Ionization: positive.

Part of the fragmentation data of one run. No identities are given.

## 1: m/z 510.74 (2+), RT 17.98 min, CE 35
424.35 8
429.71 3
430.33 3
438.37 100
447.34 2
452.19 67
452.81 17
461.45 49
487.88 19
496.89 3
501.72 5
502.45 2

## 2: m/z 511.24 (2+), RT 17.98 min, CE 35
424.39 6
429.91 5
438.39 100
439.37 6
447.39 3
452.22 75
452.89 39
461.38 49
462.23 5
475.00 1
487.75 15
488.43 9
496.90 4
501.83 15

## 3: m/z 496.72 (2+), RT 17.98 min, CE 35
410.36 9
415.93 6
424.33 100
433.22 3
438.32 91
447.34 44
473.89 22
483.02 4
487.59 5
488.31 2

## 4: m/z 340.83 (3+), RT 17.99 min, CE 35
292.63 2
316.02 4
325.64 20
326.52 1
331.72 7
396.93 2
402.86 3
411.87 1
416.54 1
430.05 1
437.19 1
438.37 5
447.23 4
452.07 7
452.75 2
461.38 100
475.21 9
475.87 1

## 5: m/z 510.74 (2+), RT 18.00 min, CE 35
424.22 8
424.85 5
429.98 4
438.37 100
447.49 3
452.34 93
461.39 50
487.75 15
488.43 7
496.70 3
497.37 1
501.72 8
502.37 2

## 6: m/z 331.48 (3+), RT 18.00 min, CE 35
235.78 1
283.36 1
292.54 3
306.33 7
307.14 1
315.60 10
316.36 26
322.23 18
396.73 14
397.35 3
402.47 4
410.37 1
424.38 11
425.59 1
430.37 2
437.39 2
438.31 11
447.20 18
447.91 7
452.57 3
461.35 100
475.37 26

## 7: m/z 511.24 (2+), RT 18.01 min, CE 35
424.46 6
425.37 1
429.82 4
430.73 1
438.41 100
439.27 7
447.49 4
452.34 95
453.27 7
461.41 51
462.38 4
487.77 11
488.59 5
496.87 3
501.79 14
502.93 3

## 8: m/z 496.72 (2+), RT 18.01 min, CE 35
410.41 9
415.93 4
424.34 100
429.58 1
433.17 3
433.80 1
438.35 90
447.26 38
447.86 10
473.92 20
482.85 5
487.85 8

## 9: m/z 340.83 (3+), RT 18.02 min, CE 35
292.67 1
301.97 2
307.95 1
315.82 3
325.68 20
326.37 1
331.53 4
332.15 1
388.70 1
396.89 2
402.99 2
424.06 1
437.51 3
438.41 3
447.45 3
452.35 9
461.44 100
462.23 3
475.40 11

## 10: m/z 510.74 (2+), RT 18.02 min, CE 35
424.19 4
424.82 2
429.82 3
438.35 100
447.52 3
452.30 88
461.17 34
461.78 12
475.18 2
487.71 13
488.33 4
496.75 4
497.44 2
501.85 6

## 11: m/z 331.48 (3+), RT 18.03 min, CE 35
292.58 2
301.44 1
306.31 8
307.08 3
309.52 1
315.58 11
316.33 34
322.31 15
396.70 13
397.37 2
402.89 2
410.14 1
424.09 8
424.76 4
437.26 3
438.42 9
447.38 28
451.94 1
452.87 3
461.38 100
475.36 22
488.15 1

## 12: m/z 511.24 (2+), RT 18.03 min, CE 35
424.40 9
429.92 7
430.77 1
438.39 100
439.28 9
447.42 5
452.12 73
452.84 48
461.36 50
462.25 4
487.92 20
488.89 3
496.85 6
501.88 14

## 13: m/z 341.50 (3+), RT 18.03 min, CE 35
292.82 2
302.19 2
308.04 1
316.03 2
325.23 7
325.85 18
326.62 1
331.70 7
396.90 3
402.65 3
416.61 1
438.32 7
439.22 1
447.47 3
452.16 5
452.86 4
461.39 100
462.45 13
475.34 8
476.25 1

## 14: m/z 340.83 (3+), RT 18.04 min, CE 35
301.94 1
307.93 1
315.62 2
316.40 1
325.66 19
331.58 7
396.86 3
402.63 3
403.32 1
438.18 6
438.87 2
447.44 5
452.13 6
452.78 3
461.38 100
475.40 9

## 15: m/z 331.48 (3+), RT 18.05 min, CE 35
153.24 2
292.65 2
300.37 2
306.12 7
306.87 3
309.59 2
315.92 53
316.58 21
322.30 33
396.89 19
423.49 3
424.32 11
430.15 2
436.93 2
438.09 12
438.88 8
447.37 44
452.07 3
452.82 4
461.16 100
461.77 43
475.34 38

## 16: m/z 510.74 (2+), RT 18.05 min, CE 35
424.52 7
429.63 4
430.35 2
438.36 100
447.26 2
452.35 84
461.39 49
475.09 1
487.97 20
496.91 7
501.73 6
502.35 2

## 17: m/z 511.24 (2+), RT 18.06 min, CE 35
424.42 7
430.03 4
430.79 1
438.40 99
439.29 8
447.20 2
447.96 2
452.37 100
453.31 7
461.41 46
462.38 4
487.95 17
488.85 4
496.95 6
501.67 8
502.34 5

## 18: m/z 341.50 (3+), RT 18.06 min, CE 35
302.02 2
316.11 2
325.69 24
331.76 8
396.88 2
402.81 4
438.31 5
439.10 1
447.42 4
452.29 13
461.41 100
462.37 12
475.39 8
476.29 2

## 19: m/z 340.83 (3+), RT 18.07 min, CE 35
302.05 2
308.00 1
315.57 1
316.47 1
324.98 2
325.63 16
331.65 6
396.85 3
402.85 4
438.37 8
447.38 2
452.15 7
452.82 3
461.36 100
475.34 8

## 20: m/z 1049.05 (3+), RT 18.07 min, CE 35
948.57 8
957.81 10
963.49 8
975.49 11
988.81 12
992.43 10
994.80 12
1001.07 8
1008.80 14
1011.98 20
1014.68 20
1016.05 12
1017.92 23
1018.62 15
1021.59 45
1023.81 34
1024.84 8
1027.66 100
1033.85 34
1413.77 8
1460.05 10
1491.41 15

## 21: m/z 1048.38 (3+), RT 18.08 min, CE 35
969.66 8
972.63 8
980.12 8
985.45 8
988.29 19
993.99 27
1000.62 17
1002.22 13
1006.02 9
1012.02 19
1014.17 12
1015.65 11
1017.68 29
1021.14 36
1021.91 11
1023.62 25
1027.21 100
1033.46 25
1405.15 8
1406.78 8
1488.32 8
1491.05 11

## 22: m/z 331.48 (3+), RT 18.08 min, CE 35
153.16 1
292.71 2
301.35 1
306.38 8
307.36 2
310.62 1
315.65 16
316.44 29
322.28 24
396.85 15
402.84 3
410.25 2
411.70 1
416.94 1
424.13 11
424.80 2
437.51 2
438.37 14
447.34 26
452.47 4
461.37 100
475.37 19

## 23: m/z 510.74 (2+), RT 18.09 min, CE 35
424.43 9
429.64 2
430.31 2
438.36 100
447.55 3
452.19 68
452.83 20
461.41 50
487.84 21
496.75 5
501.67 8
502.32 2
635.41 1
641.39 1

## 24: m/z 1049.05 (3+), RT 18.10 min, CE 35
958.33 18
961.42 17
969.57 15
978.01 16
993.36 17
994.63 41
1000.87 29
1002.85 18
1008.63 28
1012.04 25
1014.91 28
1016.10 16
1017.79 49
1018.43 20
1021.70 48
1023.98 42
1027.19 89
1027.88 100
1031.29 20
1033.76 48
1436.43 24
1491.57 21

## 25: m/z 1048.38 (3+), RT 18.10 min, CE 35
976.31 14
988.38 29
991.72 18
994.31 43
1000.54 18
1004.74 17
1011.30 16
1012.11 15
1014.35 19
1015.87 13
1017.79 43
1019.26 14
1021.28 37
1023.46 52
1027.32 100
1028.52 15
1030.82 14
1033.18 43
1406.73 16
1435.39 14
1436.01 21
1490.82 13

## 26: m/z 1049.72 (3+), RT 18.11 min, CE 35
973.76 9
985.39 11
986.46 11
993.59 13
995.08 35
1012.35 24
1014.78 14
1015.81 12
1016.48 12
1018.68 43
1021.49 18
1022.16 23
1022.83 11
1024.23 29
1025.11 24
1028.15 100
1034.14 28
1034.81 12
1378.92 9
1436.98 17
1443.23 11
1483.07 10

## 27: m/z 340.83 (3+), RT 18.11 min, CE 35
292.57 1
302.02 1
315.62 1
316.50 1
325.61 21
331.69 7
396.77 3
402.82 3
411.97 1
430.14 1
438.39 7
447.37 3
452.32 10
461.39 100
475.33 9

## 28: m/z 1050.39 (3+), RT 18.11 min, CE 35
974.56 14
990.23 14
992.96 22
995.65 56
1004.09 15
1009.57 15
1013.30 18
1015.61 29
1016.70 16
1018.78 22
1019.50 27
1020.87 16
1022.66 46
1024.84 59
1028.23 59
1028.94 100
1034.69 38
1035.59 22
1437.40 22
1438.27 16
1492.48 23
1493.37 19

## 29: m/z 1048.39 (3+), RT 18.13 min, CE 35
951.93 24
969.64 20
973.32 34
985.63 19
994.59 33
1001.20 20
1002.84 18
1014.47 26
1015.59 24
1017.83 50
1018.71 19
1021.67 79
1023.87 100
1024.94 34
1027.46 93
1028.13 42
1029.75 18
1033.62 35
1435.98 20
1459.59 16
1460.89 16
1491.19 33

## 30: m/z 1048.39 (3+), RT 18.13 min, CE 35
972.47 14
978.75 11
984.98 26
991.37 15
992.38 12
994.30 31
1000.83 22
1001.94 11
1010.91 13
1011.92 23
1017.63 49
1021.31 24
1023.54 38
1024.89 14
1027.25 100
1029.52 16
1033.37 25
1374.76 15
1378.30 21
1406.76 15
1435.75 33
1459.94 12
